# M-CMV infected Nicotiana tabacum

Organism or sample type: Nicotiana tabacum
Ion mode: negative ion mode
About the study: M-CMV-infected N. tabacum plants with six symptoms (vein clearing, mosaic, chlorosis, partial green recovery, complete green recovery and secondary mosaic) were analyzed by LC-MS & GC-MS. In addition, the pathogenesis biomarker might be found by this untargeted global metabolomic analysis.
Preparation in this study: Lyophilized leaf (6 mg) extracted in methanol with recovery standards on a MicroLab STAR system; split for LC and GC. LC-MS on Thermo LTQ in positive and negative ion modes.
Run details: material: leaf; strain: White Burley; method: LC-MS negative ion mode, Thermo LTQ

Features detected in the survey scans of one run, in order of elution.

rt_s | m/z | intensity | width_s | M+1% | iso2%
232 | 449.2 | 2.0e3 | 4 | - | -
232 | 220.2 | 1.0e3 | 4 | - | -
232 | 453.2 | 9.9e2 | 3 | - | -
232 | 417.1 | 7.7e2 | 8 | - | -
232 | 443.1 | 5.5e2 | 5 | - | -
232 | 356.3 | 5.0e2 | 10 | - | -
232 | 491.1 | 4.8e2 | 8 | - | -
232 | 345.3 | 4.6e2 | 5 | - | -
233 | 827.4 | 1.0e3 | 2 | 74 | -
233 | 587.2 | 6.2e2 | 7 | - | -
233 | 317.0 | 5.6e2 | 7 | - | -
233 | 364.6 | 5.1e2 | 4 | - | -
233 | 292.7 | 4.9e2 | 4 | - | -
233 | 375.1 | 4.7e2 | 14 | - | -
233 | 315.0 | 1.5e3 | 5 | 17 | -
233 | 365.2 | 6.8e2 | 4 | - | -
233 | 849.3 | 5.7e2 | 3 | - | -
233 | 404.3 | 5.0e2 | 4 | - | -
233 | 850.5 | 5.0e2 | 4 | - | -
234 | 295.2 | 8.9e2 | 3 | - | -
234 | 659.3 | 8.5e2 | 2 | 60 | -
234 | 348.7 | 5.4e2 | 6 | - | -
234 | 344.4 | 4.8e2 | 13 | - | -
234 | 324.1 | 4.8e2 | 10 | - | -
234 | 577.5 | 4.6e2 | 5 | - | -
234 | 826.7 | 4.3e2 | 5 | - | -
234 | 268.1 | 4.3e2 | 20 | - | -
234 | 445.3 | 8.4e2 | 4 | - | -
234 | 280.5 | 8.0e2 | 7 | - | -
234 | 154.1 | 7.3e2 | 21 | - | -
234 | 319.6 | 6.4e2 | 10 | - | -
234 | 361.0 | 5.7e2 | 3 | - | -
234 | 248.1 | 5.6e2 | 5 | - | -
234 | 384.8 | 4.7e2 | 6 | - | -
234 | 287.1 | 4.6e2 | 8 | - | -
234 | 487.0 | 4.3e2 | 10 | - | -
234 | 470.4 | 4.3e2 | 8 | - | -
235 | 334.3 | 7.2e2 | 17 | - | -
235 | 397.9 | 4.5e2 | 6 | - | -
235 | 554.1 | 4.2e2 | 12 | - | -
235 | 400.5 | 6.5e2 | 3 | - | -
235 | 444.3 | 6.3e2 | 6 | - | -
235 | 274.1 | 4.7e2 | 20 | - | -
235 | 506.8 | 4.7e2 | 5 | - | -
235 | 629.0 | 4.5e2 | 8 | - | -
235 | 397.1 | 4.4e2 | 2 | - | -
235 | 498.7 | 4.4e2 | 6 | - | -
236 | 413.2 | 1.1e3 | 5 | - | -
236 | 340.2 | 1.1e3 | 3 | - | -
236 | 600.4 | 6.0e2 | 5 | - | -
236 | 249.1 | 1.8e3 | 7 | - | -
236 | 821.5 | 1.7e3 | 3 | - | -
236 | 424.8 | 1.4e3 | 4 | - | -
236 | 803.3 | 8.2e2 | 4 | - | -
236 | 804.3 | 8.2e2 | 3 | - | -
236 | 429.1 | 6.7e2 | 5 | - | -
236 | 440.2 | 4.8e2 | 7 | - | -
236 | 248.1 | 4.8e2 | 14 | - | -
236 | 653.4 | 4.3e2 | 6 | - | -
237 | 357.1 | 2.5e3 | 3 | 31 | -
237 | 294.2 | 2.1e3 | 2 | - | -
237 | 300.4 | 1.3e3 | 4 | - | -
237 | 602.5 | 6.8e2 | 3 | - | -
237 | 310.3 | 6.7e2 | 4 | - | -
237 | 414.1 | 5.2e2 | 5 | - | -
237 | 592.9 | 5.0e2 | 6 | - | -
237 | 365.0 | 5.0e2 | 6 | - | -
237 | 415.2 | 4.9e2 | 10 | - | -
237 | 342.2 | 4.8e2 | 15 | - | -
237 | 645.4 | 4.7e2 | 13 | - | -
237 | 160.4 | 1.6e3 | 4 | - | -
237 | 319.8 | 5.5e2 | 8 | - | -
237 | 463.3 | 5.4e2 | 3 | - | -
237 | 379.1 | 5.4e2 | 17 | - | -
237 | 426.8 | 4.8e2 | 6 | - | -
237 | 501.2 | 4.7e2 | 9 | - | -
237 | 246.1 | 4.1e2 | 11 | - | -
238 | 396.5 | 5.1e2 | 3 | - | -
238 | 362.9 | 4.4e2 | 14 | - | -
238 | 517.2 | 2.1e3 | 3 | 29 | -
238 | 732.2 | 5.8e2 | 5 | - | -
238 | 469.3 | 5.4e2 | 3 | - | -
238 | 315.7 | 5.3e2 | 6 | - | -
238 | 457.2 | 4.5e2 | 13 | - | -
238 | 542.3 | 4.4e2 | 11 | - | -
239 | 841.2 | 7.7e2 | 3 | - | -
239 | 144.2 | 2.2e3 | 29 | - | -
239 | 563.3 | 1.4e3 | 4 | - | -
239 | 489.3 | 1.4e3 | 3 | 36 | -
239 | 805.4 | 1.3e3 | 3 | 69 | -
239 | 498.9 | 6.4e2 | 8 | - | -
240 | 388.7 | 8.8e2 | 2 | - | -
240 | 889.3 | 5.9e2 | 2 | 63 | -
240 | 369.3 | 5.6e2 | 3 | - | -
240 | 418.9 | 4.7e2 | 5 | - | -
240 | 350.5 | 4.6e2 | 8 | - | -
240 | 465.3 | 4.3e2 | 7 | - | -
240 | 411.0 | 4.1e2 | 2 | - | -
240 | 474.4 | 9.2e2 | 4 | 39 | -
240 | 565.0 | 8.8e2 | 5 | - | -
240 | 631.4 | 6.2e2 | 3 | - | -
240 | 462.3 | 5.9e2 | 6 | - | -
240 | 368.2 | 5.6e2 | 17 | - | -
240 | 332.1 | 4.9e2 | 5 | - | -
240 | 662.6 | 4.3e2 | 5 | - | -
241 | 483.2 | 5.2e2 | 12 | - | -
241 | 290.1 | 4.7e2 | 4 | - | -
241 | 390.7 | 4.6e2 | 10 | - | -
241 | 634.7 | 4.5e2 | 5 | - | -
241 | 480.6 | 9.0e2 | 2 | - | -
241 | 286.9 | 7.5e2 | 11 | - | -
241 | 476.7 | 5.3e2 | 8 | - | -
241 | 406.2 | 5.2e2 | 6 | - | -
241 | 691.8 | 4.7e2 | 3 | - | -
241 | 346.1 | 4.6e2 | 7 | - | -
241 | 478.9 | 4.4e2 | 6 | - | -
241 | 307.0 | 4.4e2 | 8 | - | -
242 | 371.2 | 2.1e3 | 3 | - | -
242 | 370.6 | 9.7e2 | 10 | - | -
242 | 372.4 | 9.0e2 | 7 | - | -
242 | 491.4 | 8.4e2 | 5 | - | -
242 | 673.3 | 8.0e2 | 3 | 66 | -
242 | 487.2 | 5.6e2 | 7 | - | -
242 | 492.5 | 5.6e2 | 12 | - | -
242 | 490.7 | 4.7e2 | 2 | - | -
242 | 584.4 | 4.6e2 | 8 | - | -
242 | 553.1 | 4.6e2 | 11 | - | -
242 | 405.1 | 4.5e2 | 4 | - | -
242 | 577.5 | 9.4e2 | 3 | 48 | -
242 | 289.1 | 8.6e2 | 3 | - | -
242 | 512.8 | 5.4e2 | 6 | - | -
242 | 456.6 | 5.3e2 | 5 | - | -
242 | 607.3 | 5.0e2 | 6 | - | -
242 | 723.4 | 4.9e2 | 3 | - | -
242 | 737.1 | 4.6e2 | 3 | - | -
242 | 416.9 | 4.3e2 | 7 | - | -
243 | 395.0 | 8.8e2 | 6 | - | -
243 | 564.4 | 7.1e2 | 3 | - | -
243 | 350.0 | 5.5e2 | 5 | - | -
243 | 535.0 | 4.5e2 | 8 | - | -
243 | 382.4 | 4.5e2 | 5 | - | -
243 | 532.5 | 4.3e2 | 3 | - | -
243 | 265.1 | 3.9e3 | 2 | 20 | -
243 | 851.9 | 1.3e3 | 4 | - | -
243 | 348.9 | 1.3e3 | 3 | - | -
243 | 348.2 | 8.8e2 | 3 | - | -
243 | 603.4 | 7.6e2 | 7 | - | -
243 | 388.5 | 6.5e2 | 2 | - | -
243 | 560.5 | 4.4e2 | 2 | - | -
243 | 448.2 | 4.1e2 | 13 | - | -
244 | 264.2 | 1.4e3 | 4 | - | -
244 | 373.0 | 1.1e3 | 8 | - | -
244 | 298.2 | 5.6e2 | 13 | - | -
244 | 705.4 | 4.9e2 | 3 | - | -
244 | 713.7 | 4.3e2 | 6 | - | -
244 | 454.1 | 4.2e2 | 5 | - | -
244 | 360.9 | 4.2e2 | 7 | - | -
244 | 346.7 | 4.1e2 | 4 | - | -
244 | 323.2 | 1.0e3 | 9 | - | -
244 | 339.2 | 8.3e2 | 6 | - | -
244 | 393.1 | 7.5e2 | 5 | - | -
244 | 435.1 | 6.9e2 | 7 | 46 | -
244 | 282.2 | 6.3e2 | 15 | - | -
244 | 354.2 | 6.0e2 | 2 | - | -
244 | 303.2 | 4.9e2 | 2 | - | -
245 | 470.4 | 5.8e2 | 10 | - | -
245 | 407.1 | 5.6e2 | 19 | - | -
245 | 414.8 | 5.3e2 | 9 | - | -
245 | 384.9 | 5.2e2 | 5 | - | -
245 | 440.9 | 5.2e2 | 3 | - | -
245 | 619.6 | 4.1e2 | 5 | - | -
245 | 272.9 | 1.2e3 | 9 | - | -
245 | 271.2 | 9.2e2 | 9 | - | -
245 | 709.4 | 4.5e2 | 3 | 71 | -
245 | 488.9 | 4.4e2 | 7 | - | -
245 | 510.2 | 4.3e2 | 8 | - | -
245 | 350.4 | 4.1e2 | 2 | - | -
245 | 260.0 | 4.1e2 | 4 | - | -
246 | 178.2 | 1.2e3 | 11 | - | -
246 | 334.9 | 9.6e2 | 4 | - | -
246 | 484.6 | 6.0e2 | 12 | - | -
246 | 831.3 | 5.3e2 | 3 | - | -
246 | 569.1 | 4.6e2 | 7 | - | -
246 | 958.3 | 4.4e2 | 5 | - | -
246 | 671.4 | 4.2e2 | 3 | - | -
246 | 177.1 | 1.5e3 | 142 | - | -
246 | 472.4 | 9.0e2 | 11 | 38 | -
246 | 378.8 | 7.1e2 | 9 | - | -
246 | 425.3 | 6.8e2 | 3 | - | -
246 | 293.1 | 5.7e2 | 19 | - | -
246 | 319.6 | 5.7e2 | 9 | - | -
246 | 821.5 | 5.2e2 | 2 | 72 | -
246 | 423.2 | 4.4e2 | 6 | - | -
246 | 375.9 | 4.1e2 | 9 | - | -
247 | 422.2 | 6.8e2 | 2 | - | -
247 | 541.2 | 5.8e2 | 4 | - | -
247 | 577.2 | 5.6e2 | 9 | - | -
247 | 479.2 | 4.3e2 | 6 | - | -
247 | 345.1 | 8.2e2 | 2 | - | -
247 | 412.4 | 6.2e2 | 4 | - | -
